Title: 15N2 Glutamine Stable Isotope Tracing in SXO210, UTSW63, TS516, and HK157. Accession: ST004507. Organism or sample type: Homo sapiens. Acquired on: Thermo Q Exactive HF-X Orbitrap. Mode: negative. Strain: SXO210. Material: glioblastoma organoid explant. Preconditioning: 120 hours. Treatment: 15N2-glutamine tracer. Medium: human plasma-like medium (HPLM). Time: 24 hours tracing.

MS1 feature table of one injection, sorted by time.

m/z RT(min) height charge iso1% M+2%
136.040 12.60 8.0e4 - - -
126.019 12.60 7.6e4 - - -
242.985 12.60 6.8e4 - - -
87.047 12.60 5.8e4 - - -
138.028 12.60 5.3e4 - - -
155.037 12.60 5.0e4 - - -
161.045 12.60 4.1e4 - - -
242.966 12.60 4.1e4 - - -
225.217 12.62 1.9e5 - - -
165.037 12.62 1.4e5 - - -
194.900 12.62 1.1e5 - - -
156.994 12.62 1.0e5 - - -
96.977 12.62 9.5e4 - - -
181.014 12.62 8.9e4 - - -
159.066 12.62 6.5e4 - - -
174.962 12.62 5.6e4 - - -
139.975 12.62 5.5e4 - - -
147.029 12.62 5.3e4 - - -
96.987 12.62 4.8e4 - - -
138.987 12.62 4.0e4 - - -
274.947 12.64 4.2e4 - - -
99.009 12.66 9.1e4 - - -
204.913 12.66 7.2e4 - - -
102.056 12.66 6.5e4 - - -
94.030 12.66 5.0e4 - - -
179.035 12.66 4.4e4 - - -
282.957 12.66 4.1e4 - - -
119.037 12.68 8.2e4 - - -
103.040 12.68 5.3e4 - - -
165.027 12.70 2.3e5 - - -
165.009 12.70 2.2e5 - - -
165.013 12.72 4.1e5 - - -
246.981 12.72 1.7e5 - - -
470.894 12.72 7.7e4 - - -
418.901 12.72 7.7e4 - - -
155.037 12.72 5.8e4 - - -
215.067 12.72 5.0e4 - - -
255.238 12.72 4.6e4 - - -
173.082 12.72 4.5e4 - - -
179.017 12.72 4.2e4 - - -
156.030 12.72 4.0e4 - - -
87.045 12.74 4.9e5 - - -
73.029 12.74 3.8e5 - - -
146.025 12.74 2.0e5 - - -
220.944 12.74 1.7e5 - - -
336.898 12.74 1.6e5 - - -
88.040 12.74 1.4e5 - - -
119.059 12.74 1.2e5 - - -
187.001 12.74 1.2e5 - - -
212.075 12.74 1.2e5 - - -
185.082 12.74 6.5e4 - - -
143.915 12.74 5.1e4 - - -
297.243 12.74 5.0e4 - - -
170.833 12.74 4.8e4 - - -
78.959 12.76 3.0e5 - - -
76.970 12.76 2.3e5 - - -
121.027 12.76 1.8e5 - - -
194.910 12.76 1.5e5 - - -
173.104 12.76 1.5e5 - - -
114.980 12.76 1.4e5 - - -
96.009 12.76 9.1e4 - - -
135.045 12.76 8.0e4 - - -
235.953 12.76 6.9e4 - - -
164.035 12.76 6.2e4 - - -
280.957 12.76 5.6e4 - - -
137.035 12.76 5.4e4 - - -
147.030 12.76 5.1e4 - - -
77.815 12.76 5.0e4 - - -
157.062 12.76 4.7e4 - - -
154.062 12.76 4.5e4 - - -
109.942 12.76 4.2e4 - - -
329.030 12.78 4.8e5 - - -
165.036 12.78 2.1e5 - - -
116.972 12.78 1.4e5 - - -
269.004 12.78 1.0e5 - - -
240.871 12.78 9.2e4 - - -
119.032 12.78 7.0e4 - - -
218.986 12.78 6.8e4 - - -
113.061 12.78 6.2e4 - - -
121.040 12.78 5.5e4 - - -
224.165 12.78 5.1e4 - - -
165.897 12.78 4.7e4 - - -
194.946 12.78 4.6e4 - - -
207.051 12.78 4.5e4 - - -
142.051 12.80 1.1e5 - - -
292.945 12.80 6.8e4 - - -
238.108 12.80 6.1e4 - - -
286.916 12.80 5.3e4 - - -
234.921 12.80 5.2e4 - - -
233.924 12.82 5.6e4 - - -
139.007 12.83 7.4e4 - - -
130.087 12.83 5.4e4 - - -
123.056 12.83 4.7e4 - - -
106.041 12.87 1.6e5 - - -
83.025 12.87 9.5e4 - - -
140.986 12.87 6.9e4 - - -
77.040 12.89 2.9e5 - - -
164.011 12.89 1.7e5 - - -
127.015 12.89 1.7e5 - - -
225.220 12.89 1.2e5 - - -
